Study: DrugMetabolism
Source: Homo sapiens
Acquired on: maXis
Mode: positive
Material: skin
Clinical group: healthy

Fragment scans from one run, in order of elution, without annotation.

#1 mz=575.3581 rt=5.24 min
Peak m/z|I(rel)
97.095|5
119.086|5
123.112|4
186.123|4
189.155|4
207.098|4
209.077|4
217.170|5
245.190|4
261.110|15
269.223|4
271.204|4
281.249|10
337.065|6
337.104|21
338.082|7
347.137|4
349.211|5
365.136|9
393.352|4
445.327|4
462.337|5
558.291|4
572.369|9
572.429|4
573.343|9
573.396|20
575.361|100

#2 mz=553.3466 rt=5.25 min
Peak m/z|I(rel)
101.058|2
111.079|2
115.073|3
141.116|3
149.133|3
181.119|2
209.114|2
225.114|2
269.247|3
281.244|5
295.287|3
299.151|3
315.254|2
331.206|2
355.230|2
361.197|2
493.320|2
517.369|4
519.389|3
550.379|25
550.628|71
551.270|2
551.381|11
551.446|5
551.484|2
551.633|22
551.843|3
553.348|100

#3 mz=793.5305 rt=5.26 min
Peak m/z|I(rel)
87.046|5
103.066|5
137.057|6
177.115|7
217.103|5
255.227|7
283.169|5
351.230|5
365.133|10
449.260|5
449.315|10
453.333|6
455.308|6
457.291|8
477.354|10
478.332|7
610.452|6
677.338|6
733.613|5
761.411|5
778.542|7
789.536|13
789.954|6
790.394|6
790.535|13
791.441|9
791.491|10
793.528|100

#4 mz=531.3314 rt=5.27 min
Peak m/z|I(rel)
80.945|3
95.039|4
156.098|3
181.087|4
187.102|3
190.104|4
206.121|4
233.113|7
268.985|3
281.249|4
288.123|4
311.150|5
313.223|3
319.225|4
359.254|5
377.228|4
415.313|3
473.351|4
491.308|4
495.386|3
495.413|4
515.353|5
528.298|4
528.384|4
528.871|5
529.363|48
529.453|9
531.332|100

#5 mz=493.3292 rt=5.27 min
Peak m/z|I(rel)
151.142|6
168.143|5
177.111|10
183.185|8
187.155|6
271.198|6
279.198|5
295.225|8
303.233|7
315.271|5
337.185|6
365.185|9
386.135|6
406.268|6
413.327|10
419.313|6
438.341|11
441.209|7
449.319|11
450.302|7
473.357|5
475.372|6
490.347|7
491.238|11
491.295|9
491.337|20
491.787|5
493.328|100

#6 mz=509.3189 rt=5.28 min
Peak m/z|I(rel)
121.097|3
123.036|3
142.935|4
151.138|4
165.095|3
177.158|3
209.154|3
237.144|3
253.106|4
265.006|3
275.142|3
281.004|3
281.249|5
283.261|3
284.253|4
289.218|3
295.140|4
304.239|3
305.217|5
307.259|3
331.221|3
367.171|3
397.272|5
413.326|3
506.354|21
507.335|9
507.426|3
509.318|100

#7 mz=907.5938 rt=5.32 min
Peak m/z|I(rel)
85.087|3
143.122|2
180.165|3
275.202|3
281.244|4
365.128|3
366.146|2
396.232|2
411.390|2
427.263|3
433.315|2
449.333|3
561.363|3
562.007|2
601.315|2
601.362|3
602.311|3
672.693|3
825.484|2
903.589|7
903.658|4
904.485|3
904.549|5
904.588|4
905.501|4
905.574|6
905.874|3
907.594|100

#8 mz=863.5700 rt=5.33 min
Peak m/z|I(rel)
80.050|1
105.034|2
125.097|1
183.111|1
237.145|1
311.150|1
315.277|1
337.075|2
392.169|1
401.209|1
453.249|1
499.365|1
515.259|1
515.336|1
540.265|1
547.351|1
601.312|1
602.315|1
609.342|2
755.093|1
859.560|2
860.011|1
860.605|2
860.635|2
861.515|3
861.594|4
862.040|2
863.569|100

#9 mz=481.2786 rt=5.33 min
Peak m/z|I(rel)
85.092|5
89.053|7
124.077|6
133.078|5
139.110|6
170.117|5
182.091|14
185.140|5
189.091|9
195.062|6
199.088|7
204.959|6
207.097|9
290.167|6
339.231|5
367.149|6
399.235|7
401.342|5
423.198|27
424.198|9
443.361|13
450.673|9
461.363|23
461.405|5
478.368|6
479.260|100
479.346|18
481.276|70

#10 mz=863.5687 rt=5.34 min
Peak m/z|I(rel)
142.071|1
169.077|1
185.086|1
207.067|2
211.104|2
229.048|1
229.083|1
256.152|2
281.250|2
315.082|1
419.305|1
497.345|2
519.333|2
521.352|1
545.327|2
547.362|2
578.338|1
859.513|5
859.562|4
859.610|2
860.013|3
860.564|2
860.622|1
861.417|1
861.467|1
861.541|5
861.609|4
863.570|100

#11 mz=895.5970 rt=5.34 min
Peak m/z|I(rel)
103.085|5
122.099|5
135.109|6
145.124|8
250.180|9
299.183|5
301.143|6
371.098|5
405.247|6
409.265|5
476.361|5
495.337|7
499.255|5
508.748|5
587.311|5
589.365|5
684.427|5
727.287|5
783.488|5
882.510|6
891.544|8
891.590|14
892.576|10
892.669|7
893.587|25
893.674|5
894.030|6
895.597|100

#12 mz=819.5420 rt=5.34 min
Peak m/z|I(rel)
112.996|1
285.039|1
337.103|2
341.285|1
369.295|1
373.122|1
407.374|1
422.323|1
451.155|1
463.348|1
483.343|1
489.350|1
491.338|1
507.244|1
551.410|1
579.786|1
787.431|1
815.415|1
815.561|2
815.674|2
815.994|2
816.031|2
816.471|3
816.576|1
817.452|2
817.500|3
817.560|5
819.543|100

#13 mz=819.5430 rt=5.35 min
Peak m/z|I(rel)
159.146|1
281.249|2
338.109|1
356.137|1
365.134|2
380.206|1
386.692|1
421.258|1
443.332|1
444.301|1
466.224|1
481.368|1
501.366|1
520.356|1
576.871|1
638.535|1
797.513|1
806.067|1
815.500|3
815.579|2
815.985|2
816.477|2
816.551|2
817.096|1
817.456|2
817.504|3
817.558|3
819.542|100

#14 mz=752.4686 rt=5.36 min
Peak m/z|I(rel)
134.085|7
141.077|6
184.095|6
233.814|10
281.245|10
282.248|8
283.272|10
313.191|6
325.238|6
327.239|8
337.106|16
365.126|8
435.213|7
435.326|7
443.298|6
449.273|6
497.392|6
515.304|7
602.405|7
709.858|6
749.193|8
749.461|20
749.544|9
749.985|15
750.468|8
750.509|11
750.969|11
752.476|100

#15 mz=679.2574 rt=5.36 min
Peak m/z|I(rel)
175.120|2
184.069|2
235.186|2
261.146|3
337.061|3
337.103|48
338.110|8
339.114|2
361.221|2
365.137|100
365.189|2
366.138|22
367.147|4
675.414|3
675.464|2
676.409|4
676.466|2
677.430|8

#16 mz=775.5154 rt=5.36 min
Peak m/z|I(rel)
81.032|1
133.082|1
184.074|2
218.194|1
281.256|1
282.249|2
294.713|1
305.699|1
327.239|1
337.103|5
409.258|1
463.330|1
467.307|1
511.409|2
547.355|1
771.474|1
771.539|3
771.578|3
771.953|3
772.204|1
772.417|1
772.523|3
772.599|2
773.075|1
773.296|1
773.378|1
773.535|5
775.517|100

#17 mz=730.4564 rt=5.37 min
Peak m/z|I(rel)
87.040|4
107.084|4
117.089|5
133.081|12
175.097|5
205.095|4
235.169|4
239.099|5
268.195|4
281.250|7
283.266|10
290.999|5
337.108|6
365.130|6
417.308|4
419.326|5
519.309|4
527.375|5
603.339|7
632.361|5
656.365|5
726.927|4
727.525|8
727.922|6
727.970|10
728.477|12
728.916|4
730.463|100

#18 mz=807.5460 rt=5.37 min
Peak m/z|I(rel)
111.113|3
163.065|3
184.073|4
210.114|3
335.298|3
337.092|4
365.136|9
366.139|2
387.241|3
481.265|3
491.284|3
496.178|3
496.249|3
551.303|3
705.434|3
730.976|4
801.119|3
802.454|3
803.481|3
803.553|3
803.975|3
804.508|12
804.683|3
805.027|7
805.449|3
805.507|5
805.574|13
807.543|100

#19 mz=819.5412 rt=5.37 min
Peak m/z|I(rel)
143.103|8
173.119|8
184.074|10
249.174|8
257.129|8
279.131|10
291.185|10
330.123|9
337.098|8
365.138|21
366.136|8
419.303|8
475.304|8
514.363|10
519.320|12
533.285|11
537.343|8
559.292|9
599.367|8
604.556|9
799.541|8
815.516|14
816.512|15
817.407|9
817.499|22
817.579|25
818.006|10
819.546|100

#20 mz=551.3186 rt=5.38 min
Peak m/z|I(rel)
123.048|1
133.070|1
182.080|1
277.179|1
319.254|1
323.252|1
332.740|2
337.115|2
338.107|2
353.318|1
355.071|1
361.097|1
386.249|1
402.655|2
409.317|1
449.263|2
451.265|1
477.230|2
477.259|2
504.049|1
509.322|1
516.348|1
535.426|2
546.879|1
548.366|2
549.301|6
549.370|5
551.320|100

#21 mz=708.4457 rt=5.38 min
Peak m/z|I(rel)
103.072|12
147.098|5
175.131|5
183.098|3
195.142|4
273.153|3
281.245|31
282.256|4
283.270|4
289.177|3
333.238|4
337.098|6
365.135|100
366.136|20
377.292|5
396.246|4
403.145|3
413.328|3
454.336|3
505.358|4
519.342|4
667.320|4
705.425|16
705.444|18
705.947|11
706.477|21
706.789|3
708.446|89

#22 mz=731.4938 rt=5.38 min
Peak m/z|I(rel)
139.147|2
171.089|2
177.105|2
232.096|2
266.113|2
282.247|2
291.166|2
337.099|3
347.714|2
365.133|4
419.244|2
423.328|2
432.354|2
433.242|2
438.340|2
478.325|2
506.586|2
510.738|2
564.312|2
661.370|2
666.468|2
686.428|2
693.518|2
707.506|2
728.444|2
729.445|3
729.489|2
731.492|100

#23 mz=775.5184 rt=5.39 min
Peak m/z|I(rel)
149.126|5
177.108|6
308.231|5
337.109|5
338.112|4
365.132|8
365.198|4
425.348|6
426.220|5
429.343|5
459.251|4
464.313|5
477.272|5
513.422|4
689.679|6
756.558|5
771.464|10
771.517|9
771.575|11
771.725|5
771.959|5
772.475|5
772.537|8
773.413|7
773.469|14
773.508|11
773.539|11
775.521|100

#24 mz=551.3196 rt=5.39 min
Peak m/z|I(rel)
108.081|1
168.104|1
177.110|1
190.961|1
193.129|1
219.025|1
231.050|1
233.036|1
275.054|1
275.161|1
298.349|1
315.210|1
337.105|1
338.112|1
379.330|1
399.292|1
438.216|1
449.252|1
451.259|2
477.235|1
478.253|2
495.264|1
534.885|1
547.105|1
548.372|2
549.304|13
549.394|6
551.320|100

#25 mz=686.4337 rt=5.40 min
Peak m/z|I(rel)
141.067|4
173.132|3
193.083|3
219.126|3
247.204|4
261.149|4
283.262|20
311.134|3
329.174|3
337.087|4
337.102|5
349.237|4
350.218|4
360.245|4
365.153|4
491.312|3
524.422|4
601.735|4
629.749|5
644.294|4
662.434|4
683.438|11
683.524|7
683.942|9
684.449|14
684.645|4
684.932|6
686.432|100

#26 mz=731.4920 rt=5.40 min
Peak m/z|I(rel)
97.054|4
167.070|3
243.209|5
284.264|3
310.276|3
314.280|4
337.102|6
337.240|4
348.264|3
365.134|4
377.221|3
436.308|3
447.371|3
503.292|3
532.468|4
675.469|3
686.931|5
693.497|4
694.516|4
727.488|6
727.923|7
728.454|5
728.507|3
728.838|4
729.447|12
729.506|6
729.978|4
731.494|100

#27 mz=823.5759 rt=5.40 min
Peak m/z|I(rel)
147.096|3
163.068|3
209.112|3
211.130|3
213.168|3
224.073|3
255.089|3
261.104|3
262.195|3
313.187|3
337.106|5
365.137|8
430.089|3
508.299|3
515.273|3
536.486|3
569.301|3
686.450|4
779.421|3
819.478|5
819.574|12
819.874|4
820.040|3
820.532|10
820.591|7
821.507|10
821.564|6
823.579|100

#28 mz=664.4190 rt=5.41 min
Peak m/z|I(rel)
133.083|4
147.097|2
167.066|2
189.129|2
202.153|1
281.248|12
282.249|3
283.265|4
284.258|2
311.186|2
325.273|2
329.231|1
337.110|6
435.229|1
481.366|2
637.257|2
643.607|2
653.350|2
653.953|2
660.470|2
660.505|2
660.917|2
661.398|10
661.445|7
661.937|11
662.397|2
662.450|11
664.419|100

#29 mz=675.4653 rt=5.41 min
Peak m/z|I(rel)
99.077|2
103.075|2
163.108|2
177.106|2
211.090|2
213.121|2
229.114|2
247.211|2
283.268|2
303.160|2
337.106|23
365.135|56
366.140|7
401.215|2
426.310|2
426.375|2
447.314|2
632.446|2
639.382|2
650.741|2
659.451|2
672.417|4
672.482|3
672.559|2
672.902|2
672.939|2
673.470|9
675.466|100

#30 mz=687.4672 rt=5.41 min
Peak m/z|I(rel)
89.056|3
117.088|2
159.113|3
175.159|3
224.123|2
261.131|2
283.252|2
317.210|4
333.206|3
335.181|2
337.102|4
343.109|2
359.034|2
365.131|4
365.166|2
370.186|3
381.230|2
391.334|2
413.296|2
418.189|2
478.303|2
488.293|2
524.915|2
684.433|5
684.472|5
685.392|3
685.454|15
687.464|100

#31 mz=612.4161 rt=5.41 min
Peak m/z|I(rel)
102.099|3
157.082|3
215.145|4
239.129|2
273.142|2
283.262|12
284.264|5
284.305|3
285.009|3
293.210|4
330.199|2
355.063|3
371.100|2
388.254|2
425.328|4
437.340|2
446.275|2
479.382|3
537.310|4
598.455|3
601.413|2
609.339|5
609.428|7
610.340|3
610.367|3
610.431|4
610.825|2
612.412|100

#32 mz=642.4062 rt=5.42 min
Peak m/z|I(rel)
89.053|3
129.087|2
133.085|5
150.142|3
181.157|6
185.148|2
209.056|2
219.106|2
221.109|2
235.174|2
239.143|2
271.141|3
283.264|10
325.193|4
330.835|2
335.199|2
337.102|5
338.105|3
391.328|2
431.346|2
435.221|2
594.665|2
639.375|8
639.464|10
639.922|13
640.367|2
640.431|14
642.405|100

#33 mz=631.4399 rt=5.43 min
Peak m/z|I(rel)
135.112|3
149.051|3
151.078|2
175.128|2
177.118|2
189.110|2
191.068|2
211.135|2
217.125|2
220.194|3
236.189|2
266.139|2
283.265|10
284.264|6
335.216|2
402.288|2
456.181|2
459.345|3
521.304|2
532.481|2
575.367|2
627.463|3
628.379|5
628.440|3
628.479|5
628.881|4
629.464|14
631.439|100

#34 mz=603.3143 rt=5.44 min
Peak m/z|I(rel)
81.026|3
99.077|2
117.088|3
157.100|1
161.129|2
177.097|2
185.115|2
186.119|2
214.143|2
214.991|1
215.143|6
244.166|3
257.123|2
259.098|1
447.291|3
480.258|2
505.336|3
523.410|2
540.413|2
543.433|2
599.385|3
599.881|4
600.397|1
600.455|2
601.304|5
601.367|4
601.422|5
603.315|100

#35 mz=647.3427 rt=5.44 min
Peak m/z|I(rel)
175.105|1
175.147|2
333.178|2
337.103|63
338.106|4
437.339|1
481.375|1
527.394|3
528.402|1
531.419|1
609.451|1
644.442|5
644.591|2
645.318|2
645.395|4
645.453|7
647.341|100

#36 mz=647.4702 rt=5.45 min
Peak m/z|I(rel)
108.081|1
109.098|1
151.103|1
155.095|1
233.178|2
250.235|1
261.103|2
267.129|1
279.243|1
321.291|1
337.105|50
338.106|8
347.182|1
375.195|1
403.201|1
483.333|1
497.260|1
527.392|3
529.408|2
533.327|1
538.393|1
543.400|1
643.906|1
644.443|4
645.458|3
647.471|100

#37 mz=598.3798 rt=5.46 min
Peak m/z|I(rel)
101.053|4
115.069|5
117.087|4
151.084|2
175.129|2
185.115|3
186.123|3
204.054|2
214.169|3
233.172|3
244.171|2
283.264|6
291.208|2
311.193|2
365.134|2
371.217|4
453.059|2
555.274|2
581.463|4
590.759|2
591.150|2
594.949|2
595.270|2
595.353|4
595.404|5
595.871|4
596.403|7
598.382|100

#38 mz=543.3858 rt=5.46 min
Peak m/z|I(rel)
85.096|4
95.043|7
108.082|4
123.038|4
149.096|4
157.006|4
161.057|4
163.110|3
223.162|4
258.128|4
271.179|5
279.151|4
283.262|5
337.105|10
345.143|4
453.105|4
465.383|4
478.977|4
483.369|4
487.414|4
535.555|4
536.817|4
540.290|4
540.341|5
540.408|7
541.305|5
541.403|30
543.383|100

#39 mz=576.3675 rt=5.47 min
Peak m/z|I(rel)
89.054|3
103.070|5
117.098|2
133.080|3
135.116|2
137.131|2
206.104|1
251.127|1
259.095|1
261.110|5
283.225|2
283.263|9
284.265|5
296.223|1
332.217|2
337.108|7
351.215|2
365.132|4
411.364|2
413.379|4
539.294|2
560.487|1
573.373|4
573.448|3
573.842|2
573.900|3
574.392|8
576.368|100

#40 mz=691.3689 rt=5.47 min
Peak m/z|I(rel)
133.080|2
168.110|2
232.121|2
257.075|2
261.107|4
292.713|2
307.265|1
309.274|4
313.195|2
319.229|2
352.218|1
371.256|1
407.370|2
577.052|2
577.372|2
611.469|2
623.370|2
633.914|2
657.330|1
687.507|3
688.071|2
688.433|2
688.511|4
689.399|2
689.460|8
689.503|7
689.558|3
691.367|100

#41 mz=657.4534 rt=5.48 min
Peak m/z|I(rel)
177.109|2
221.002|1
223.112|1
309.216|1
309.276|2
310.295|1
318.127|1
338.109|1
343.132|1
363.159|2
413.261|1
465.247|1
467.361|1
521.701|2
531.219|2
579.351|1
639.567|1
640.310|1
641.347|2
653.467|2
653.944|3
654.313|1
654.437|3
654.900|2
654.953|1
655.412|36
655.916|24
657.456|100

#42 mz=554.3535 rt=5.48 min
Peak m/z|I(rel)
101.052|4
117.090|4
154.121|2
157.118|2
217.984|2
251.120|3
283.237|2
283.265|16
309.122|3
343.333|2
372.287|2
400.921|2
427.291|3
427.525|2
449.250|2
537.429|2
539.400|2
539.446|3
550.631|6
551.318|23
551.393|5
551.630|35
551.880|4
552.318|14
552.379|7
552.420|3
552.650|7
554.354|100

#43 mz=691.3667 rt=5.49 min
Peak m/z|I(rel)
117.086|2
123.039|2
146.081|1
215.003|2
217.121|2
221.141|2
249.152|2
271.266|2
281.187|1
306.188|1
309.339|1
337.095|2
377.203|2
435.252|1
505.432|1
552.296|2
571.428|2
572.424|2
611.454|2
674.370|1
679.371|2
687.495|7
688.464|3
688.503|3
689.373|2
689.450|6
689.493|6
691.368|100

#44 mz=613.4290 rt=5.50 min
Peak m/z|I(rel)
135.112|1
139.073|2
184.113|1
193.937|1
203.102|1
238.150|1
271.117|1
309.252|2
309.279|3
310.278|3
317.172|2
327.224|2
349.204|1
355.060|3
371.102|3
403.177|2
437.104|2
531.223|2
609.118|1
609.460|2
609.904|2
610.413|2
610.893|3
611.312|2
611.398|17
611.451|5
611.891|11
613.429|100

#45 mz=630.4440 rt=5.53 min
Peak m/z|I(rel)
81.027|16
99.077|22
101.096|18
115.071|16
117.087|75
157.100|37
175.129|65
183.126|12
185.115|21
186.124|100
215.143|86
244.162|15
273.187|43
291.219|15
302.215|17
389.255|28
447.286|19
447.339|13
563.383|32
564.373|13
621.416|23
627.398|47
627.454|38
627.914|30
628.376|17
628.418|15
628.456|39
630.436|25

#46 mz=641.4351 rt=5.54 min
Peak m/z|I(rel)
81.030|2
117.099|2
127.109|2
157.102|2
157.118|2
177.112|2
186.116|2
223.122|2
302.208|3
325.201|4
337.100|5
338.110|4
345.171|2
357.337|2
362.733|2
389.254|2
449.255|2
505.317|2
534.246|2
610.543|2
629.380|2
630.953|2
638.358|2
638.486|2
639.385|2
639.430|5
639.469|6
641.437|100

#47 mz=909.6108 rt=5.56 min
Peak m/z|I(rel)
159.112|2
174.125|1
207.132|1
237.112|1
259.130|1
297.243|1
309.281|2
337.102|5
345.256|1
393.214|1
415.199|1
434.359|2
435.274|1
441.330|1
469.342|1
581.295|1
589.390|1
593.334|1
608.341|1
636.223|1
738.983|1
801.440|1
897.851|2
905.555|4
905.639|3
906.670|3
907.599|5
909.612|100

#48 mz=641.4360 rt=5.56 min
Peak m/z|I(rel)
108.082|2
117.091|3
126.088|1
157.102|2
177.120|1
186.125|2
194.071|1
195.147|2
203.178|1
205.094|2
215.143|2
264.182|1
283.262|2
306.183|1
325.197|8
337.109|8
391.308|2
467.374|2
468.334|2
584.323|1
602.461|1
634.527|1
638.403|1
638.518|2
638.615|2
639.393|3
639.457|7
641.432|100

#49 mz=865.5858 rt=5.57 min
Peak m/z|I(rel)
165.159|2
177.110|1
243.165|1
247.126|1
255.063|1
283.272|1
284.261|1
353.210|1
393.313|1
403.198|1
405.301|1
415.222|1
421.299|1
427.318|1
436.054|1
441.220|1
484.387|1
525.283|1
549.373|1
550.403|2
562.307|1
861.557|2
861.641|3
862.253|1
862.590|2
863.560|5
863.618|3
865.584|100

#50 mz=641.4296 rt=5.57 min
Peak m/z|I(rel)
113.056|3
121.008|2
149.058|3
183.110|3
186.125|4
217.107|4
218.204|2
235.104|2
251.118|2
272.184|3
281.246|2
291.177|3
305.160|4
325.207|6
326.203|3
335.266|2
337.103|9
349.276|2
350.211|2
467.363|3
601.323|2
623.397|3
623.457|6
637.447|2
638.902|3
638.974|3
639.449|7
641.436|100

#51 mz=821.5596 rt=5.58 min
Peak m/z|I(rel)
99.074|1
108.082|1
117.087|2
124.077|1
141.056|1
158.123|1
183.031|1
225.111|1
233.180|1
239.235|1
283.256|2
284.275|1
303.986|1
337.110|1
339.262|1
365.144|1
423.332|1
567.439|1
773.340|1
817.482|1
817.518|1
817.602|3
817.972|1
818.435|1
818.599|2
819.563|6
820.000|1
821.560|100
